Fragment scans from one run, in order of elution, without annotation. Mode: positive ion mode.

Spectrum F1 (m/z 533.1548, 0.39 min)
high, >30%:
191.038, 263.061, 272.064, 353.091, 362.097
mid, 5-30%:
182.034, 200.043, 279.038, 281.069, 321.048

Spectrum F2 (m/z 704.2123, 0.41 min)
high, >30%:
365.105
mid, 5-30%:
163.060, 362.097, 366.108
low, <5%:
145.049, 325.113, 353.091

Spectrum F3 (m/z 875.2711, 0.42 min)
high, >30%:
362.096
mid, 5-30%:
363.098, 533.153
low, <5%:
353.091, 533.655

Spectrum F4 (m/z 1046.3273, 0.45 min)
high, >30%:
362.096, 533.153
mid, 5-30%:
363.101, 365.105, 533.655, 534.158
low, <5%:
163.059, 325.111

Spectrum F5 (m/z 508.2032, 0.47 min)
high, >30%:
120.081, 166.086
mid, 5-30%:
103.055, 121.082, 149.061, 167.090, 365.107

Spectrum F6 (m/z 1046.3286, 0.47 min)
high, >30%:
362.097, 533.154
mid, 5-30%:
163.058, 363.101, 365.105, 533.655, 534.154
low, <5%:
325.112

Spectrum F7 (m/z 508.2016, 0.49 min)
high, >30%:
120.081, 166.086
mid, 5-30%:
121.084, 131.050, 149.059, 167.089

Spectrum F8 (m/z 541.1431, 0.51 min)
high, >30%:
277.002, 295.016, 379.030, 397.043
mid, 5-30%:
97.027, 145.052, 163.059, 186.967, 278.001, 380.034

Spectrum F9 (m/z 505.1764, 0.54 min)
high, >30%:
120.081, 166.085
mid, 5-30%:
127.036, 163.060, 166.111, 264.074, 276.994
low, <5%:
97.023, 183.037, 321.045

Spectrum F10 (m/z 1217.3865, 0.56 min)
high, >30%:
362.095, 533.155
mid, 5-30%:
325.113, 363.097, 365.109, 533.658, 534.157, 704.213, 704.719
low, <5%:
343.127

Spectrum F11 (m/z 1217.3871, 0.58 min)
high, >30%:
362.096, 533.155, 533.656
mid, 5-30%:
163.060, 325.112, 343.119, 363.098, 365.104, 534.158, 704.217

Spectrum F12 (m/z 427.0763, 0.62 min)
high, >30%:
237.024, 261.027, 279.038
mid, 5-30%:
177.003, 189.007, 194.996, 201.006, 207.015, 297.045, 321.047

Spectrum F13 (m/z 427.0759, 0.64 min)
high, >30%:
261.029, 279.040
mid, 5-30%:
171.000, 195.023, 201.006, 213.005, 219.017, 237.025, 272.067, 280.048

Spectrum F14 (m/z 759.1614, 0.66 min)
high, >30%:
321.052, 417.044, 435.060, 483.106, 603.144
mid, 5-30%:
261.028, 279.041, 393.074, 419.044, 484.105

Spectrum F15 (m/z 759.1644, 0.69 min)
high, >30%:
279.037, 321.046, 435.060, 483.104, 603.146
mid, 5-30%:
261.026, 393.071, 417.046, 417.079, 484.103

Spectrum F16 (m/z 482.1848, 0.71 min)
high, >30%:
140.068
mid, 5-30%:
182.035, 225.033, 243.005, 261.025, 268.060, 269.018, 365.100
low, <5%:
153.005, 279.036

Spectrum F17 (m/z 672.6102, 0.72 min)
high, >30%:
272.063, 353.090, 362.096
mid, 5-30%:
191.038, 200.044, 261.024, 263.060, 331.957, 363.097, 622.042

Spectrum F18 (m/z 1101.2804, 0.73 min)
high, >30%:
603.145, 759.162
mid, 5-30%:
365.103, 417.049, 435.054, 483.107, 604.149, 723.182, 760.159, 761.160

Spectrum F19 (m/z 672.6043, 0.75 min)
high, >30%:
191.036, 362.093
mid, 5-30%:
182.030, 200.044, 263.057, 272.064, 279.039, 281.070, 321.046, 353.096

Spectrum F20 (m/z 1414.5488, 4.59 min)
high, >30%:
183.147, 211.143, 213.158, 310.212, 423.297, 1414.538
mid, 5-30%:
185.163, 311.214, 395.299, 552.313

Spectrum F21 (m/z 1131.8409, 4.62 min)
high, >30%:
183.149, 197.130, 211.142, 213.158, 280.162, 310.214, 453.251, 552.314, 572.829, 862.475

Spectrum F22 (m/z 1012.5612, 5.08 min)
high, >30%:
211.144, 226.118, 323.169
mid, 5-30%:
110.073, 169.132, 183.148, 227.119, 242.150, 624.373, 640.367

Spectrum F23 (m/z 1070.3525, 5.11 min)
high, >30%:
183.150, 198.118, 211.146, 226.118, 323.171, 327.164, 436.255, 598.305, 624.374, 640.379

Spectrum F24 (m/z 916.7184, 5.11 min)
high, >30%:
183.151, 211.142, 226.118, 354.182, 624.369, 640.380
mid, 5-30%:
212.141, 323.174, 436.256, 507.223

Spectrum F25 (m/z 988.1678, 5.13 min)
high, >30%:
183.150, 211.144, 226.119, 323.174, 436.253, 511.286, 624.371
mid, 5-30%:
354.178, 583.838, 640.379

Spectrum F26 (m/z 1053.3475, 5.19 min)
high, >30%:
183.151, 203.121, 211.145, 226.119, 323.171, 354.176, 436.256
mid, 5-30%:
280.165, 453.243, 905.488

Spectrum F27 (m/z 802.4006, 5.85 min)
high, >30%:
220.037, 337.273
mid, 5-30%:
338.277, 430.107, 556.302, 557.302
low, <5%:
221.040, 250.046

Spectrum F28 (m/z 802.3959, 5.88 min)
high, >30%:
337.273
mid, 5-30%:
220.037, 250.048, 268.056, 338.274, 556.302, 557.302

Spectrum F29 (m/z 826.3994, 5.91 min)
high, >30%:
220.035, 361.272
mid, 5-30%:
107.087, 210.927, 220.067, 221.031, 286.063, 329.086, 362.273, 824.379

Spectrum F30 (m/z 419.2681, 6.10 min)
high, >30%:
247.121, 265.131
mid, 5-30%:
211.100, 229.111, 248.124, 266.136, 283.144

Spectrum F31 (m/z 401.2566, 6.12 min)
high, >30%:
247.122, 265.132
mid, 5-30%:
211.100, 229.112, 248.125, 249.152, 266.136, 283.142

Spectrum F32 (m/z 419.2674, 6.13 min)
high, >30%:
247.121, 265.132
mid, 5-30%:
211.100, 229.113, 248.123, 266.134, 283.143
low, <5%:
419.267

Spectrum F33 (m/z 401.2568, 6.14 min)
high, >30%:
247.121, 265.132
mid, 5-30%:
211.103, 229.110, 248.126, 266.133, 283.142
low, <5%:
230.119

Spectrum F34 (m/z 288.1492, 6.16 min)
high, >30%:
229.111, 247.122, 265.132
mid, 5-30%:
165.010, 170.920, 211.101, 230.108, 248.125, 266.134, 283.144

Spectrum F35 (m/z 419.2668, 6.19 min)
high, >30%:
247.121, 265.131
mid, 5-30%:
211.102, 229.107, 266.131, 283.145
low, <5%:
248.121

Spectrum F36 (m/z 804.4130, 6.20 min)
high, >30%:
220.037, 339.290
mid, 5-30%:
184.072, 268.060, 286.067, 337.270, 340.291, 341.234, 558.315
low, <5%:
341.291

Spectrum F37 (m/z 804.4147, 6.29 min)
high, >30%:
339.288, 558.318
mid, 5-30%:
140.068, 152.071, 188.091, 220.035, 340.295, 540.308, 559.319, 588.328

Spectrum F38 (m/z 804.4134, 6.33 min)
high, >30%:
339.289, 558.322, 559.320
mid, 5-30%:
220.037, 276.066, 340.293, 540.302, 541.311, 560.328, 588.332

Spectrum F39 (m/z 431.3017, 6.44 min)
high, >30%:
131.002, 149.012, 167.022, 223.048, 275.152, 293.163, 331.179, 349.190
mid, 5-30%:
203.112, 294.195

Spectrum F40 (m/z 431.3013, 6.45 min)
high, >30%:
131.000, 149.013, 167.022, 203.110, 223.048, 275.151, 294.196, 331.179, 349.189
mid, 5-30%:
257.141

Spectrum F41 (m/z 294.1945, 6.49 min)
high, >30%:
149.014, 167.022, 275.155
mid, 5-30%:
131.001, 223.049, 257.148, 257.211, 258.217, 276.160, 279.156

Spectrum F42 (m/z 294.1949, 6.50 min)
high, >30%:
257.142, 275.151
mid, 5-30%:
112.988, 131.000, 149.011, 167.021, 223.048, 239.133, 255.125, 276.154

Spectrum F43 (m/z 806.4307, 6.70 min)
high, >30%:
341.305, 560.332
mid, 5-30%:
122.058, 140.068, 152.066, 188.085, 220.037, 337.109, 542.323, 561.340

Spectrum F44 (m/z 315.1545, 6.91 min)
high, >30%:
257.140, 275.152, 293.165
mid, 5-30%:
149.059, 176.985, 239.131, 258.148, 271.104, 276.156, 294.169

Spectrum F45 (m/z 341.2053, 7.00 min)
high, >30%:
257.143, 275.153, 293.166, 341.205
mid, 5-30%:
185.009, 189.004, 239.128, 276.154, 279.143, 339.193

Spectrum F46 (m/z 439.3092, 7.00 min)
high, >30%:
275.152, 293.163
mid, 5-30%:
239.131, 257.141, 276.155, 294.166
low, <5%:
240.139

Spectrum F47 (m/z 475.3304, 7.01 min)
high, >30%:
275.152, 293.163
mid, 5-30%:
239.130, 257.142, 276.157, 294.173
low, <5%:
258.146

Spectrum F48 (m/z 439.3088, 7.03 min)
high, >30%:
275.152, 293.163
mid, 5-30%:
239.132, 257.141, 276.156, 294.166

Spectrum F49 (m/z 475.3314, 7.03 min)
high, >30%:
275.152
mid, 5-30%:
239.130, 257.141, 276.158, 293.162, 294.170, 311.175
low, <5%:
240.128

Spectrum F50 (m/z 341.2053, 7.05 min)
high, >30%:
275.153, 293.163, 341.207
mid, 5-30%:
109.104, 130.997, 162.990, 199.000, 239.131, 257.144, 276.154

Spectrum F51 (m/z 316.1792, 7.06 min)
high, >30%:
257.144, 275.152, 293.165
mid, 5-30%:
239.129, 253.091, 271.101, 276.158, 291.123, 294.163, 311.173

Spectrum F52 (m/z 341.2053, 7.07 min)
high, >30%:
275.151, 293.163, 341.204
mid, 5-30%:
148.961, 150.047, 174.990, 239.125, 294.167, 310.137, 339.219

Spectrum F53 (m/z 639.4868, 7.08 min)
high, >30%:
275.152, 293.164, 341.207
mid, 5-30%:
239.132, 257.143, 276.161, 294.167, 457.315
low, <5%:
311.175

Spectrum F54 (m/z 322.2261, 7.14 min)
high, >30%:
131.003, 149.013, 167.024, 223.049, 285.168, 303.185
mid, 5-30%:
112.026, 267.167, 268.167, 304.187

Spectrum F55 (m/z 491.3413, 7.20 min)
high, >30%:
283.155, 301.167
mid, 5-30%:
85.029, 138.025, 200.044, 215.032, 265.148, 284.154, 342.160, 342.661

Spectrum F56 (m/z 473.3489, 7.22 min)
high, >30%:
131.000, 217.126, 223.048, 285.175, 303.184, 322.224, 359.210, 377.222
mid, 5-30%:
149.013, 167.022

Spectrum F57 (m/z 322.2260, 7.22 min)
high, >30%:
267.162, 303.186
mid, 5-30%:
130.999, 149.013, 167.023, 211.204, 223.047, 285.174, 285.245, 304.184

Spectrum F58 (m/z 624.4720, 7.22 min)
high, >30%:
322.226, 325.234
mid, 5-30%:
217.127, 223.048, 322.727, 323.229, 326.238, 359.210, 377.221, 622.029

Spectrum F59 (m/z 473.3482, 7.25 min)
high, >30%:
131.002, 167.022, 217.126, 223.048, 285.172, 303.183, 322.224, 359.211, 377.219
mid, 5-30%:
267.163

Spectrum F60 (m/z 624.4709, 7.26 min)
high, >30%:
322.226, 325.234, 622.029
mid, 5-30%:
217.127, 223.049, 303.183, 322.728, 326.238, 359.210, 540.008

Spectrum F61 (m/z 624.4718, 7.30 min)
high, >30%:
325.234, 622.027
mid, 5-30%:
217.126, 321.238, 322.227, 322.728, 326.238, 359.210, 477.988, 540.008

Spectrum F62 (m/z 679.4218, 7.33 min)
high, >30%:
303.185, 359.210
mid, 5-30%:
285.171, 304.185, 321.191, 341.203, 375.249, 376.249, 569.412, 587.419

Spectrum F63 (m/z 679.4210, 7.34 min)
high, >30%:
303.185, 359.210
mid, 5-30%:
285.174, 315.163, 321.193, 341.203, 375.250, 377.218, 569.406, 570.414

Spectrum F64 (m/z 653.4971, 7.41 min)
high, >30%:
325.234, 351.250
mid, 5-30%:
326.234, 352.251, 353.256
low, <5%:
211.208, 229.072, 311.264, 323.242

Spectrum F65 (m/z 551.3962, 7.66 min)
high, >30%:
197.118, 319.196, 337.207, 374.256, 374.757
mid, 5-30%:
131.000, 149.014, 167.023, 206.123, 337.267

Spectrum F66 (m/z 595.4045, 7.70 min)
high, >30%:
317.180, 335.189
mid, 5-30%:
318.183, 336.193
low, <5%:
301.202, 337.197

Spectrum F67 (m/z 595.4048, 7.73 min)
high, >30%:
317.178, 335.189
mid, 5-30%:
318.183, 336.192

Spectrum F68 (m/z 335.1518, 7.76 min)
high, >30%:
317.177
mid, 5-30%:
110.978, 148.988, 149.013, 157.018, 158.997, 169.014, 203.024, 319.195, 331.133

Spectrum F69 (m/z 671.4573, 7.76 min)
high, >30%:
317.180, 335.190, 337.204
mid, 5-30%:
318.180, 319.194, 333.152, 336.198, 338.205, 355.221, 393.241

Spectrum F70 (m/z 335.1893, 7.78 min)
high, >30%:
317.181, 335.191
mid, 5-30%:
140.984, 154.999, 174.989, 185.012, 189.004, 318.183, 331.137, 333.150

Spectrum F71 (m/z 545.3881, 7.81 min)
high, >30%:
317.179, 335.189
mid, 5-30%:
318.182, 336.191

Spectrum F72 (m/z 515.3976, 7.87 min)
high, >30%:
112.027, 223.049, 231.142, 331.215, 350.255
mid, 5-30%:
121.033, 313.211, 350.760, 387.241, 405.253

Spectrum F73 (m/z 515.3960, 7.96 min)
high, >30%:
112.028, 167.022, 223.049, 231.143, 295.194, 313.204, 331.216, 332.221, 350.259, 387.248

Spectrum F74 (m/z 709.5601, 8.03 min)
high, >30%:
353.266, 379.282
mid, 5-30%:
354.269, 380.286

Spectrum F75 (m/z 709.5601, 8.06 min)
high, >30%:
353.265, 379.283
mid, 5-30%:
354.271, 377.269, 380.285

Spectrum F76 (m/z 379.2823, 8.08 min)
high, >30%:
379.283
mid, 5-30%:
121.105, 185.010, 213.049, 227.022, 229.054, 231.032, 233.077, 336.181, 337.197

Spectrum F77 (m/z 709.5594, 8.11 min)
high, >30%:
353.266, 379.282
mid, 5-30%:
354.271, 380.285

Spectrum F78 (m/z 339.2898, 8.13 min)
high, >30%:
174.988, 189.005, 319.194, 337.204
mid, 5-30%:
116.984, 131.000, 140.984, 161.011, 167.034, 172.990

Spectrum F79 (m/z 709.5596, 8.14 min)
high, >30%:
353.267, 379.282
mid, 5-30%:
354.270, 380.286

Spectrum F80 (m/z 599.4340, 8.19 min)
high, >30%:
337.204
mid, 5-30%:
319.196, 320.198, 338.206, 355.215

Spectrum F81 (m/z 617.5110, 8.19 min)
high, >30%:
335.167, 337.166, 617.513
mid, 5-30%:
239.052, 334.171, 336.166, 337.201, 339.171, 477.986, 540.009

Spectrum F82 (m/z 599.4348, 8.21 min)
high, >30%:
319.193, 337.206
mid, 5-30%:
338.208, 339.219, 355.211, 356.220

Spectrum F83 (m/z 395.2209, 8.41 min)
high, >30%:
131.000, 158.993, 170.997, 174.990, 185.013, 189.004
mid, 5-30%:
116.982, 148.961, 172.991, 367.199

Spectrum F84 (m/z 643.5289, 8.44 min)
high, >30%:
643.530
mid, 5-30%:
184.071, 301.217, 327.974, 331.213, 388.213, 483.238
low, <5%:
184.186, 366.271, 394.278

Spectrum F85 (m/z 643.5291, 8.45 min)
high, >30%:
184.076, 643.526
mid, 5-30%:
104.108, 261.063, 267.042, 361.293, 405.212, 640.918
low, <5%:
369.184, 407.201

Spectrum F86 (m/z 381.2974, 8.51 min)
high, >30%:
140.985, 161.010, 174.991, 181.054, 185.012, 187.006, 189.004, 191.003, 199.026, 203.020

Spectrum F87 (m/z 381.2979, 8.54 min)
high, >30%:
131.001, 153.020, 170.995, 174.989, 181.053, 185.010, 189.006, 191.002, 199.028, 203.022

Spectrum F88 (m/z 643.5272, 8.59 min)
high, >30%:
643.527
low, <5%:
184.075, 305.246, 337.287, 339.291, 357.224, 359.175, 361.278, 641.434, 641.932

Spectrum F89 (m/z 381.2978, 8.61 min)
high, >30%:
131.001, 140.986, 167.036, 171.031, 174.992, 185.013, 189.005, 195.070, 203.024, 381.296

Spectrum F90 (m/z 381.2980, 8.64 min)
high, >30%:
131.000, 143.000, 170.994, 174.990, 185.011, 189.004, 191.002, 199.027, 203.020, 381.298

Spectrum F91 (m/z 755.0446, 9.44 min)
high, >30%:
184.075
mid, 5-30%:
361.280, 362.279, 371.234, 389.255, 392.289, 505.333, 621.412, 679.457, 737.515

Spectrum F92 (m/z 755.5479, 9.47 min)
high, >30%:
184.074
mid, 5-30%:
117.091, 362.275, 367.315, 447.298, 448.308
low, <5%:
233.176, 307.295, 361.273, 737.504

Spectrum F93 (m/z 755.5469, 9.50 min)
high, >30%:
184.074
mid, 5-30%:
185.079
low, <5%:
361.272, 392.282, 737.499, 753.587

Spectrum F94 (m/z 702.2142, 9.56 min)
high, >30%:
184.074, 299.064, 355.069, 359.032
mid, 5-30%:
223.063, 285.007, 300.059, 356.070, 371.102, 429.091

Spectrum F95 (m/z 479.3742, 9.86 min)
high, >30%:
228.231, 256.266, 479.373
mid, 5-30%:
102.095, 107.086, 195.024, 225.019, 229.237, 251.050, 269.217

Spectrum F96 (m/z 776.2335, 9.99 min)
high, >30%:
299.061, 355.071, 356.072, 359.028
mid, 5-30%:
223.063, 225.044, 285.009, 341.016, 371.106, 430.087

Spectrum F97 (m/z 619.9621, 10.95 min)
high, >30%:
477.991, 540.009
mid, 5-30%:
351.960, 353.954, 393.976, 413.986, 415.971, 455.981, 475.996, 558.016

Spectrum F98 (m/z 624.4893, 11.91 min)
high, >30%:
622.030
mid, 5-30%:
245.033, 313.277, 540.014
low, <5%:
183.071, 455.981, 477.999, 558.010, 577.527

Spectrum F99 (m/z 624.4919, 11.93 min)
high, >30%:
622.030
mid, 5-30%:
313.269, 477.993, 497.278, 540.010
low, <5%:
455.991, 558.017, 577.526

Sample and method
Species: Homo sapiens
MS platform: maXis
Sample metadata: clinical group: healthy; material: breast milk; method: positive ESI, C18 RP-UPLC, maXis Impact, 5 uL injection; extract: methanol-water (4:1)
Tags: breast milk, GNPS, SEED CMI
